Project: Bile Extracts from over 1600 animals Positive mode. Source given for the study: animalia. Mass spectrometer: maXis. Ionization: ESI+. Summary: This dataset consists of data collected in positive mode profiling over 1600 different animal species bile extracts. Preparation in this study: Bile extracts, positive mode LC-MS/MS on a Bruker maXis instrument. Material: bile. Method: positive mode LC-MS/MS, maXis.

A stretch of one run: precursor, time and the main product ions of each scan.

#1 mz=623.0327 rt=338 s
{331.9532, 12}
{351.9618, 12}
{373.9708, 8}
{393.9695, 26}
{413.9731, 14}
{415.9744, 20}
{455.9909, 24}
{475.9965, 24}
{477.9889, 37}
{540.0047, 100}
{541.0088, 12}
{558.0148, 31}
{559.0215, 8}
{623.0319, 94}

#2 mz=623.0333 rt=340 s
{287.9481, 8}
{331.9544, 14}
{351.9601, 10}
{393.9684, 25}
{413.9771, 15}
{415.9722, 19}
{455.9859, 24}
{457.9811, 10}
{475.9903, 22}
{477.9887, 45}
{540.0049, 100}
{541.0115, 12}
{558.0178, 34}
{623.0336, 99}

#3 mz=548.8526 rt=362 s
{133.0874, 100}
{177.1139, 49}
{191.1068, 28}
{221.1437, 41}
{283.1731, 34}
{305.1556, 24}
{349.1766, 48}
{393.2090, 31}
{437.2366, 44}
{451.2348, 28}
{481.2632, 68}
{482.2655, 26}
{525.2888, 42}
{539.2924, 29}

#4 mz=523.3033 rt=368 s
{104.1100, 14}
{124.9984, 9}
{148.0046, 9}
{164.9223, 6}
{173.0203, 8}
{184.0725, 100}
{189.1714, 6}
{199.1484, 10}
{213.1632, 6}
{339.2917, 17}
{423.3181, 7}
{425.3390, 20}
{426.3427, 17}
{486.2697, 7}

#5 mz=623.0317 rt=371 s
{311.9438, 7}
{331.9539, 15}
{351.9564, 9}
{393.9724, 23}
{413.9750, 11}
{415.9679, 16}
{455.9833, 18}
{457.9875, 7}
{475.9919, 23}
{477.9897, 49}
{540.0068, 100}
{541.0021, 12}
{558.0084, 35}
{623.0317, 83}

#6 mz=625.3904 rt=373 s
{245.9387, 1}
{331.9473, 1}
{393.9683, 1}
{413.9820, 1}
{415.9613, 1}
{455.9789, 1}
{475.9953, 1}
{477.9876, 2}
{540.0052, 5}
{541.0037, 2}
{558.0169, 2}
{622.0262, 36}
{623.0332, 12}
{625.3907, 100}

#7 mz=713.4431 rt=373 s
{133.0910, 1}
{142.9408, 1}
{184.0760, 1}
{277.2139, 1}
{278.2072, 1}
{421.2267, 1}
{641.3438, 1}
{711.4107, 1}
{711.4875, 1}
{713.4424, 100}

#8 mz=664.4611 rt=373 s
{121.0639, 12}
{133.0880, 37}
{147.0797, 16}
{149.0953, 9}
{165.0932, 18}
{177.1124, 22}
{184.0776, 8}
{191.1095, 9}
{233.1909, 65}
{234.1944, 14}
{277.2143, 100}
{278.2191, 16}
{321.2392, 11}
{664.4627, 12}

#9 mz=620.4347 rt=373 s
{121.0669, 16}
{133.0881, 21}
{177.1124, 14}
{233.1909, 54}
{277.2147, 48}
{331.9541, 14}
{393.9708, 21}
{415.9721, 15}
{455.9875, 19}
{475.9943, 27}
{477.9890, 34}
{540.0061, 100}
{541.0136, 13}
{558.0204, 26}

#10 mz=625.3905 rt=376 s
{331.9585, 1}
{393.9730, 1}
{413.9758, 1}
{415.9850, 1}
{455.9820, 1}
{476.0020, 1}
{477.9846, 3}
{540.0012, 6}
{541.0092, 2}
{558.0150, 1}
{622.0269, 38}
{623.0335, 12}
{625.3903, 100}

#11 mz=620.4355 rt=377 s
{121.0682, 14}
{133.0876, 29}
{165.0936, 18}
{177.1140, 13}
{233.1899, 55}
{277.2143, 57}
{393.9700, 16}
{413.9808, 13}
{415.9675, 13}
{455.9897, 19}
{475.9923, 24}
{477.9884, 33}
{540.0049, 100}
{558.0151, 33}

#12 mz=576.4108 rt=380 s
{121.0691, 39}
{133.0862, 28}
{147.0816, 18}
{165.0916, 47}
{177.1092, 13}
{233.1887, 68}
{234.1879, 15}
{247.2051, 15}
{277.2185, 45}
{278.2173, 11}
{291.2372, 12}
{301.1404, 100}
{573.3280, 13}
{573.8415, 12}

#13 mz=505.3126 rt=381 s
{120.9694, 5}
{121.0663, 5}
{133.0882, 5}
{195.0041, 9}
{247.2082, 7}
{291.2335, 3}
{341.3050, 21}
{342.3056, 8}
{381.2948, 4}
{443.2521, 10}
{461.2628, 100}
{462.2665, 30}
{463.2652, 7}
{505.3123, 100}

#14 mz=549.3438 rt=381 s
{121.0688, 6}
{133.0870, 9}
{147.0809, 4}
{165.0941, 3}
{177.1158, 3}
{199.0963, 3}
{247.2032, 10}
{291.2339, 3}
{363.1768, 3}
{407.1977, 6}
{451.2309, 6}
{495.2492, 7}
{496.2575, 3}
{549.3392, 100}

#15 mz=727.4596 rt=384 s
{725.4445, 1}
{727.4596, 100}

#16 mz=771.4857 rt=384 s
{133.0874, 1}
{184.0750, 1}
{248.2080, 1}
{291.2321, 1}
{292.2357, 1}
{771.4863, 100}

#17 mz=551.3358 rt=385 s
{121.0661, 45}
{133.0873, 87}
{144.0791, 32}
{165.0922, 44}
{166.0893, 30}
{177.1137, 49}
{247.2051, 100}
{291.2294, 38}
{407.1987, 60}
{451.2329, 34}
{495.2564, 52}
{549.3372, 86}

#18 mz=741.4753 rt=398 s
{184.0752, 1}
{741.4750, 100}

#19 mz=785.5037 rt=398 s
{184.0739, 33}
{185.0796, 2}
{785.5013, 100}

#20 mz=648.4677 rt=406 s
{121.0666, 9}
{133.0866, 26}
{147.0828, 11}
{149.0956, 7}
{163.1124, 9}
{165.0897, 13}
{177.1121, 17}
{184.0739, 100}
{185.0797, 8}
{209.1151, 11}
{261.2222, 43}
{262.2282, 10}
{305.2475, 47}
{306.2479, 7}

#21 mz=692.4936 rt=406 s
{121.0652, 28}
{133.0899, 69}
{134.0899, 12}
{147.0799, 20}
{149.1001, 20}
{165.0963, 33}
{177.1146, 19}
{184.0752, 33}
{209.1171, 19}
{261.2232, 78}
{262.2290, 13}
{305.2488, 100}
{675.4611, 15}
{692.5012, 13}

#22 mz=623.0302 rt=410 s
{165.0892, 21}
{289.9443, 10}
{331.9529, 13}
{351.9524, 10}
{393.9688, 22}
{413.9778, 13}
{415.9737, 11}
{455.9855, 22}
{475.9930, 19}
{477.9868, 36}
{540.0068, 98}
{541.0110, 13}
{558.0177, 28}
{623.0336, 100}

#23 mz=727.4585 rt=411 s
{146.9594, 2}
{146.9825, 13}
{184.0741, 13}
{375.2553, 3}
{542.4111, 5}
{542.4907, 25}
{543.4892, 18}
{544.4942, 4}
{666.4803, 15}
{667.4799, 10}
{668.4633, 3}
{725.4396, 8}
{725.5461, 6}
{727.4589, 100}

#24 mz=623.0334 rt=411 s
{165.0920, 20}
{289.9416, 12}
{331.9527, 16}
{351.9521, 10}
{393.9715, 20}
{413.9728, 14}
{415.9711, 18}
{455.9881, 25}
{475.9924, 22}
{477.9903, 40}
{540.0034, 100}
{541.0093, 14}
{558.0160, 32}
{623.0352, 98}

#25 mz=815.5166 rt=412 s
{121.0672, 7}
{146.9800, 5}
{172.0970, 5}
{184.0749, 100}
{185.0829, 11}
{214.0855, 5}
{330.1806, 5}
{331.1704, 5}
{401.2489, 5}
{435.1799, 6}
{437.1905, 8}
{502.2554, 5}
{528.8312, 5}
{813.5089, 22}

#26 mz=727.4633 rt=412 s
{146.9846, 11}
{147.9887, 2}
{184.0755, 10}
{502.4956, 2}
{520.5078, 2}
{542.4890, 34}
{543.4897, 13}
{544.4930, 3}
{666.4791, 14}
{667.4787, 8}
{668.4725, 2}
{725.4530, 5}
{725.5360, 3}
{727.4594, 100}

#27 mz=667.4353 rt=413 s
{120.9873, 4}
{150.0714, 3}
{156.0860, 3}
{164.9206, 3}
{171.0606, 3}
{184.0318, 3}
{184.0721, 24}
{190.1306, 3}
{193.1077, 3}
{200.9351, 4}
{262.8785, 3}
{264.2641, 4}
{622.0190, 5}
{667.4338, 100}

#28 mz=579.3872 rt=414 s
{120.0841, 4}
{121.0344, 3}
{146.9889, 3}
{148.0063, 3}
{155.0673, 4}
{171.0635, 3}
{184.0725, 11}
{303.1449, 3}
{303.1835, 6}
{433.2520, 5}
{576.3818, 6}
{576.4135, 5}
{577.3335, 5}
{579.3870, 100}

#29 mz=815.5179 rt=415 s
{122.0708, 4}
{146.9819, 6}
{184.0728, 85}
{185.0786, 12}
{221.1519, 4}
{237.9724, 3}
{286.8651, 3}
{347.1954, 6}
{409.0284, 3}
{503.4966, 3}
{542.4583, 4}
{813.3867, 4}
{813.4949, 7}
{815.5184, 100}

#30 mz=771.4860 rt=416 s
{101.0469, 2}
{104.1129, 2}
{124.9963, 3}
{177.1099, 2}
{184.0228, 4}
{184.0730, 98}
{185.0798, 5}
{352.1175, 3}
{490.2781, 3}
{725.5037, 2}
{769.3909, 3}
{769.4354, 3}
{769.4767, 4}
{771.4901, 100}

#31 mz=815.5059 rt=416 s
{104.1125, 3}
{129.1047, 3}
{183.9951, 4}
{184.0734, 100}
{185.0562, 6}
{185.0785, 7}
{200.9464, 3}
{385.2639, 3}
{410.1634, 3}
{587.3705, 3}
{813.4693, 5}
{815.5115, 65}

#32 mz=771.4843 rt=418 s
{184.0737, 100}
{185.0793, 4}
{226.9487, 2}
{278.1241, 2}
{360.2104, 2}
{373.2305, 2}
{423.1409, 2}
{490.2343, 2}
{769.4557, 3}
{769.5109, 2}
{771.4886, 70}

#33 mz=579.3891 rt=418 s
{121.0291, 5}
{121.1043, 6}
{136.0805, 9}
{149.1026, 7}
{149.1400, 4}
{151.0771, 4}
{173.1363, 4}
{184.0705, 10}
{197.0619, 5}
{213.0985, 4}
{264.2660, 10}
{320.2621, 4}
{577.2658, 5}
{579.3856, 100}

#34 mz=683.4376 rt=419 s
{113.1197, 1}
{129.0982, 1}
{149.9634, 1}
{162.0049, 1}
{184.0123, 1}
{184.0733, 12}
{213.0982, 2}
{435.2115, 1}
{437.2091, 1}
{551.3260, 1}
{554.2466, 1}
{622.0245, 2}
{681.4250, 6}
{683.4359, 100}

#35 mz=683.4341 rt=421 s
{117.0986, 1}
{120.0832, 1}
{146.9754, 1}
{151.9897, 1}
{158.9655, 1}
{184.0746, 15}
{273.1973, 1}
{353.2715, 3}
{373.2527, 1}
{421.2724, 1}
{622.0173, 3}
{681.4163, 3}
{681.5165, 1}
{683.4308, 100}

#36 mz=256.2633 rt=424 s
{95.0762, 9}
{95.0927, 6}
{97.0741, 7}
{97.1031, 11}
{102.0962, 14}
{105.0778, 8}
{109.1086, 5}
{121.1061, 8}
{135.1189, 5}
{151.0805, 5}
{158.1472, 5}
{177.1625, 5}
{186.0932, 5}
{256.2617, 100}

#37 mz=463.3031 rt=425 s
{188.0706, 11}
{223.0372, 5}
{223.0633, 20}
{225.0440, 30}
{226.0426, 6}
{227.0138, 8}
{285.0103, 6}
{299.0559, 32}
{300.0520, 6}
{301.0514, 7}
{337.1566, 6}
{377.1985, 5}
{461.2934, 9}
{463.2995, 100}

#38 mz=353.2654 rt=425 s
{119.0533, 3}
{125.0010, 25}
{147.0849, 3}
{184.0737, 100}
{185.0710, 6}
{186.0891, 3}
{256.2450, 3}
{262.1853, 3}
{264.2668, 34}
{265.2545, 4}
{265.2777, 6}
{333.2888, 4}
{338.3928, 3}
{353.2628, 10}

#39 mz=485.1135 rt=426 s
{148.0105, 5}
{175.0934, 11}
{225.0527, 5}
{243.0730, 6}
{247.2069, 4}
{263.0458, 60}
{264.0561, 6}
{300.0616, 5}
{319.1113, 97}
{320.1112, 12}
{375.1703, 100}
{376.1733, 11}
{432.2111, 5}
{485.1176, 25}

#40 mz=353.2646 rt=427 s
{97.0010, 4}
{124.9972, 5}
{137.0239, 3}
{141.0260, 3}
{143.0166, 3}
{167.0245, 3}
{184.0297, 6}
{184.0749, 100}
{185.0821, 4}
{186.0664, 3}
{264.2654, 43}
{265.2710, 19}

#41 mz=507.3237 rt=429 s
{104.1122, 2}
{127.0358, 2}
{155.0646, 2}
{184.0733, 7}
{241.2064, 2}
{319.1122, 2}
{373.2100, 8}
{421.2237, 3}
{453.2079, 4}
{454.2270, 2}
{464.2596, 2}
{505.2895, 4}
{505.3545, 4}
{507.3265, 100}

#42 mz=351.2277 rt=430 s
{108.0931, 4}
{125.0040, 7}
{183.9795, 4}
{184.0735, 100}
{185.0800, 8}
{264.2639, 49}
{265.2679, 11}
{304.1071, 5}
{349.1490, 5}
{349.2097, 13}

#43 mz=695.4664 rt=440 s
{166.0958, 2}
{184.0327, 4}
{184.0767, 14}
{243.1253, 2}
{246.0468, 2}
{341.2356, 2}
{350.2550, 2}
{369.2860, 2}
{695.4680, 100}

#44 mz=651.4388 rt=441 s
{184.0734, 14}
{199.0893, 2}
{200.9422, 2}
{243.1232, 2}
{262.1207, 2}
{349.1778, 2}
{349.2240, 3}
{353.1978, 2}
{370.3327, 2}
{609.3682, 9}
{610.3707, 4}
{648.3675, 2}
{649.4431, 3}
{651.4413, 100}

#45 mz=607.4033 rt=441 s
{128.0736, 11}
{144.0342, 13}
{184.0749, 70}
{200.9409, 14}
{200.9550, 16}
{232.0788, 11}
{253.1533, 10}
{255.1993, 11}
{325.2117, 17}
{481.2709, 12}
{508.2384, 20}
{565.3325, 100}
{566.3292, 13}
{605.4450, 18}

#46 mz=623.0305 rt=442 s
{290.9284, 8}
{331.9603, 11}
{351.9594, 11}
{353.9540, 7}
{393.9613, 24}
{413.9744, 16}
{415.9734, 14}
{455.9839, 15}
{475.9855, 16}
{477.9887, 45}
{540.0057, 100}
{541.0114, 15}
{558.0118, 29}
{623.0316, 84}

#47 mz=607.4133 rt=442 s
{113.0272, 2}
{127.0384, 3}
{142.9418, 3}
{171.0673, 3}
{184.0731, 7}
{200.9552, 5}
{264.2653, 2}
{508.2518, 2}
{565.2966, 4}
{565.3368, 6}
{566.3521, 4}
{567.3345, 2}
{605.4362, 2}
{607.4142, 100}

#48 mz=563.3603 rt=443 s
{127.0347, 10}
{134.9995, 11}
{142.0630, 13}
{155.0707, 19}
{171.0650, 8}
{184.0738, 21}
{227.0907, 8}
{463.2975, 10}
{521.2587, 33}
{521.3068, 100}
{522.2850, 16}
{522.3368, 19}
{523.2719, 11}
{561.2554, 12}

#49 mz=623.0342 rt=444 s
{184.0740, 8}
{289.9455, 10}
{331.9542, 10}
{393.9680, 27}
{413.9703, 13}
{415.9696, 16}
{455.9880, 25}
{457.9853, 8}
{475.9872, 22}
{477.9923, 50}
{540.0066, 98}
{541.0140, 16}
{558.0208, 34}
{623.0270, 100}

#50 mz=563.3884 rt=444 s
{120.0756, 3}
{127.0367, 3}
{130.0613, 2}
{155.0684, 2}
{171.0631, 3}
{184.0725, 4}
{185.0684, 2}
{188.0454, 2}
{243.1127, 2}
{259.1136, 2}
{521.3085, 16}
{522.3010, 2}
{560.2371, 2}
{563.3893, 100}

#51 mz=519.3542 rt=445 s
{120.0789, 3}
{127.0362, 3}
{159.0903, 4}
{184.0828, 3}
{188.0706, 11}
{205.0839, 3}
{215.0854, 4}
{393.2258, 3}
{477.1625, 3}
{477.2028, 3}
{477.2758, 18}
{478.2767, 5}
{478.3106, 3}
{519.3620, 100}

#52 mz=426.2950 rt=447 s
{119.0912, 3}
{124.9909, 3}
{166.0986, 4}
{170.9998, 4}
{188.0691, 34}
{189.0722, 6}
{283.2010, 4}
{393.3580, 4}
{426.2941, 100}

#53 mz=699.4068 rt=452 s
{149.0634, 2}
{184.0741, 69}
{697.4459, 6}
{699.4080, 100}

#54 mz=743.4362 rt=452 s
{149.1395, 4}
{161.0404, 3}
{184.0761, 40}
{185.0699, 3}
{319.2468, 3}
{375.2515, 3}
{464.2836, 3}
{474.2968, 4}
{556.4888, 4}
{556.5337, 4}
{605.5632, 7}
{741.4718, 14}
{741.5316, 3}
{743.4365, 100}

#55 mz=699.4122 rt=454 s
{146.9781, 2}
{150.0652, 2}
{184.0740, 100}
{327.2092, 3}
{365.2998, 3}
{440.3089, 2}
{474.2901, 2}
{697.4505, 10}
{699.4094, 57}

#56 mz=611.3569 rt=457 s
{158.9636, 2}
{184.0737, 6}
{231.0709, 2}
{257.9364, 2}
{278.0674, 3}
{327.2245, 88}
{328.2295, 20}
{368.2397, 2}
{426.2629, 2}
{474.2978, 6}
{509.2878, 2}
{609.3521, 7}
{609.4025, 16}
{611.3554, 100}

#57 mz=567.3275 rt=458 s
{184.0735, 3}
{187.0227, 2}
{187.0366, 3}
{215.0723, 6}
{226.9554, 4}
{231.0653, 2}
{247.2379, 2}
{248.0701, 2}
{248.2316, 3}
{265.2480, 3}
{441.1839, 3}
{442.1875, 2}
{565.3650, 13}
{567.3262, 100}

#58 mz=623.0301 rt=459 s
{289.9490, 8}
{331.9564, 7}
{351.9601, 7}
{393.9685, 12}
{413.9682, 6}
{415.9762, 10}
{455.9859, 13}
{475.9934, 16}
{477.9887, 19}
{540.0065, 68}
{541.0114, 8}
{558.0144, 25}
{621.4348, 100}
{623.0300, 65}

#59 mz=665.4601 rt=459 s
{184.0713, 10}
{186.0803, 3}
{188.0726, 2}
{227.0337, 2}
{252.2637, 2}
{264.2646, 4}
{265.2797, 2}
{283.2693, 3}
{306.2710, 2}
{327.2206, 4}
{381.2990, 12}
{389.2637, 2}
{630.5950, 2}
{665.4581, 100}

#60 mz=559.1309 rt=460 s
{124.9908, 8}
{184.0752, 12}
{188.1339, 5}
{197.0394, 5}
{221.1140, 5}
{223.0564, 5}
{225.0487, 6}
{226.0523, 5}
{227.0367, 5}
{299.0316, 5}
{301.0659, 5}
{357.0726, 5}
{360.0663, 5}
{559.1324, 100}

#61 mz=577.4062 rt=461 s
{111.0461, 2}
{127.0325, 3}
{171.0611, 5}
{177.0326, 2}
{203.0717, 2}
{243.0889, 2}
{264.2753, 2}
{356.1940, 2}
{377.2421, 2}
{441.3158, 2}
{447.1072, 2}
{447.1453, 3}
{521.2025, 3}
{577.4046, 100}

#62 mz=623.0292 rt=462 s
{331.9519, 15}
{351.9630, 11}
{393.9668, 20}
{413.9846, 13}
{415.9662, 16}
{455.9834, 21}
{475.9803, 21}
{477.9887, 35}
{540.0031, 96}
{541.0085, 18}
{558.0118, 31}
{621.3321, 15}
{621.4312, 100}
{623.0287, 88}

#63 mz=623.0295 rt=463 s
{331.9580, 9}
{351.9514, 9}
{393.9635, 23}
{413.9812, 11}
{415.9804, 13}
{455.9854, 24}
{475.9945, 29}
{477.9851, 37}
{540.0077, 97}
{541.0026, 13}
{558.0185, 28}
{559.0248, 9}
{621.4305, 66}
{623.0361, 100}

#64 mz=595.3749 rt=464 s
{133.0924, 3}
{184.0796, 4}
{185.0762, 3}
{200.9493, 3}
{259.1231, 7}
{271.1528, 3}
{339.2805, 3}
{370.7942, 3}
{592.4110, 3}
{593.3788, 5}
{595.3821, 100}

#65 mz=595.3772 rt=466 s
{155.0665, 4}
{155.0916, 3}
{184.0795, 10}
{188.0660, 3}
{200.9576, 3}
{236.1683, 4}
{243.1127, 3}
{592.4033, 4}
{592.4589, 5}
{593.3969, 3}
{595.3762, 100}

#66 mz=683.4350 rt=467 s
{98.9940, 4}
{142.0799, 4}
{146.9852, 5}
{162.1032, 4}
{184.0738, 24}
{185.0739, 4}
{216.9284, 4}
{218.9236, 7}
{679.4644, 4}
{680.4116, 4}
{680.4677, 22}
{681.4382, 8}
{681.4866, 9}
{683.4349, 100}

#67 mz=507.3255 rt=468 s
{127.0450, 4}
{135.0134, 4}
{156.0756, 5}
{171.0693, 4}
{184.0790, 5}
{282.2691, 4}
{298.3411, 5}
{381.1789, 6}
{504.3679, 6}
{507.3256, 100}

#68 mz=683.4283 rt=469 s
{135.0029, 4}
{184.0690, 33}
{187.0138, 3}
{285.1411, 3}
{332.1591, 3}
{418.2421, 3}
{679.4666, 6}
{680.4662, 20}
{681.4744, 10}
{683.4299, 100}

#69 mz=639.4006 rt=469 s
{184.0768, 9}
{238.0376, 3}
{252.2833, 4}
{264.2677, 17}
{282.2763, 5}
{315.2925, 3}
{635.4134, 3}
{636.4473, 17}
{637.4180, 3}
{637.4610, 5}
{639.4075, 100}

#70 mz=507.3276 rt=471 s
{104.1122, 5}
{107.0790, 5}
{167.1392, 4}
{171.0727, 4}
{381.1989, 5}
{421.2218, 6}
{504.3546, 9}
{504.3865, 6}
{505.3488, 8}
{507.3261, 100}

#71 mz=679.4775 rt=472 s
{97.1007, 4}
{146.9827, 5}
{165.0801, 4}
{184.0459, 6}
{184.0740, 56}
{185.0782, 5}
{200.9470, 15}
{216.9346, 5}
{226.9525, 4}
{240.1544, 5}
{270.9637, 5}
{331.1899, 5}
{404.9177, 4}
{679.4700, 100}

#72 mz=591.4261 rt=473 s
{171.0584, 3}
{184.0788, 8}
{184.8639, 3}
{189.0952, 5}
{252.8710, 5}
{278.9503, 4}
{476.2832, 6}
{526.4467, 3}
{591.4281, 100}

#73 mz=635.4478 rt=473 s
{100.0779, 5}
{158.9644, 4}
{184.0737, 10}
{186.0802, 6}
{226.9518, 7}
{229.2047, 4}
{252.2658, 4}
{264.2620, 18}
{265.2768, 4}
{276.1331, 3}
{282.2787, 3}
{291.2119, 4}
{635.4517, 100}

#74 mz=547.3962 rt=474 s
{147.0786, 5}
{171.0625, 5}
{184.0780, 6}
{184.8920, 5}
{199.0833, 4}
{276.8429, 5}
{291.2425, 5}
{363.1759, 4}
{461.2639, 5}
{476.2446, 6}
{476.3081, 19}
{477.3131, 11}
{545.3647, 6}
{547.3938, 100}

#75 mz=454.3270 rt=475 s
{188.0691, 78}
{220.1771, 5}
{307.2135, 5}
{454.3245, 100}

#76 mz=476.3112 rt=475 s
{117.9897, 2}
{135.0035, 2}
{174.0022, 2}
{206.8824, 2}
{210.0496, 4}
{318.2814, 3}
{373.2478, 2}
{458.2862, 2}
{474.3413, 2}
{476.3079, 100}

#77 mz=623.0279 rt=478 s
{184.0781, 10}
{289.9412, 11}
{331.9511, 13}
{373.9548, 11}
{393.9675, 22}
{413.9754, 22}
{415.9638, 17}
{455.9885, 21}
{457.9779, 10}
{475.9769, 14}
{477.9904, 49}
{540.0081, 100}
{558.0151, 34}
{623.0276, 81}

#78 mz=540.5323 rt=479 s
{102.0934, 9}
{200.9540, 6}
{256.2639, 100}
{257.2669, 19}
{258.2753, 7}
{264.2657, 6}
{283.2615, 41}
{284.2898, 36}
{285.2978, 7}
{302.3054, 9}
{311.2922, 81}
{312.2915, 12}
{313.3034, 6}
{540.5308, 63}

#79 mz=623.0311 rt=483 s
{287.9468, 7}
{331.9495, 7}
{351.9618, 8}
{393.9691, 17}
{413.9749, 11}
{415.9732, 11}
{455.9340, 11}
{455.9875, 16}
{475.9937, 25}
{477.9908, 25}
{540.0043, 86}
{541.0199, 9}
{558.0190, 26}
{623.0333, 100}

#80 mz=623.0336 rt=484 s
{287.9511, 7}
{289.9443, 9}
{331.9522, 17}
{351.9506, 8}
{393.9704, 24}
{413.9723, 13}
{415.9776, 12}
{455.9848, 21}
{475.9903, 21}
{477.9895, 39}
{540.0065, 85}
{541.0026, 14}
{558.0220, 28}
{623.0337, 100}

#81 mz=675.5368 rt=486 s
{122.9409, 3}
{146.9832, 2}
{158.9691, 3}
{184.0059, 4}
{184.0732, 100}
{185.0799, 14}
{200.9062, 2}
{200.9508, 14}
{226.9581, 2}
{259.0946, 3}
{336.9239, 4}
{367.3182, 2}
{405.2771, 3}

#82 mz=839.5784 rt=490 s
{146.9837, 9}
{184.0732, 100}
{185.0801, 7}
{222.0988, 6}
{226.9512, 14}
{362.9259, 6}
{488.8714, 5}
{600.4879, 4}
{651.3591, 4}
{655.5018, 4}
{782.5593, 7}
{808.6045, 4}
{836.6360, 4}
{839.5846, 96}

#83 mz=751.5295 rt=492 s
{146.9854, 11}
{184.0722, 31}
{185.0741, 5}
{216.9385, 3}
{226.9559, 10}
{301.1341, 8}
{361.3107, 4}
{413.2664, 35}
{414.2631, 13}
{570.4257, 4}
{570.5164, 11}
{571.5138, 7}
{694.5132, 11}
{751.5316, 100}

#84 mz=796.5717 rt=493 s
{146.9819, 50}
{184.0396, 10}
{184.0746, 100}
{185.0778, 6}
{413.2683, 8}
{591.4806, 7}
{591.5372, 14}
{592.5457, 5}
{599.5103, 6}
{613.5114, 19}
{614.5277, 9}
{737.4962, 16}
{738.5071, 10}
{796.5637, 73}

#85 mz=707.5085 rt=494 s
{104.1131, 2}
{127.0393, 2}
{171.0702, 1}
{174.9605, 1}
{184.0745, 53}
{185.0767, 6}
{185.9296, 1}
{186.0781, 2}
{199.0965, 2}
{226.9621, 1}
{338.9694, 1}
{368.8875, 1}
{705.4833, 2}
{707.5040, 100}

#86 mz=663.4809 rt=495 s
{171.0672, 2}
{172.0788, 2}
{184.0527, 2}
{184.0705, 2}
{184.8857, 1}
{200.9552, 1}
{242.0659, 2}
{259.1208, 2}
{264.2726, 5}
{558.2544, 1}
{564.9257, 1}
{652.1748, 1}
{660.6497, 1}
{663.4783, 100}

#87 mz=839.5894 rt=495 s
{146.9815, 8}
{184.0340, 3}
{184.0748, 55}
{186.0812, 3}
{226.9472, 9}
{265.2498, 2}
{300.1350, 3}
{413.2838, 3}
{599.5000, 3}
{782.5289, 3}
{782.5784, 4}
{783.5901, 3}
{808.5789, 2}
{839.5807, 100}

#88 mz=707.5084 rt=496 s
{155.0719, 1}
{174.9530, 1}
{184.0747, 35}
{185.0762, 5}
{186.0752, 2}
{200.9527, 2}
{216.1021, 1}
{226.9549, 2}
{232.8675, 1}
{300.8967, 1}
{528.4774, 1}
{652.4684, 1}
{705.4855, 1}
{707.5069, 100}

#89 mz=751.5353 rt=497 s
{184.0755, 11}
{189.0189, 2}
{301.1415, 8}
{360.3110, 2}
{413.2644, 100}
{414.1995, 2}
{414.2658, 26}
{415.2675, 3}
{570.5155, 12}
{571.5171, 2}
{694.5186, 6}
{695.4796, 2}
{695.5101, 2}
{751.5334, 95}

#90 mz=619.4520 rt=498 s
{269.9379, 2}
{331.9533, 3}
{352.9458, 2}
{353.9572, 2}
{393.9777, 3}
{413.9636, 4}
{415.9674, 4}
{455.9915, 6}
{475.9978, 5}
{477.9923, 8}
{539.9308, 3}
{540.0021, 14}
{558.0153, 5}
{619.4520, 100}

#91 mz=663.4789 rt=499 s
{127.0328, 1}
{171.0597, 1}
{184.0747, 1}
{188.0626, 1}
{199.0976, 2}
{200.9508, 2}
{226.9494, 1}
{252.8864, 1}
{264.2129, 1}
{264.2682, 2}
{287.1448, 1}
{303.1322, 1}
{551.3487, 1}
{663.4804, 100}
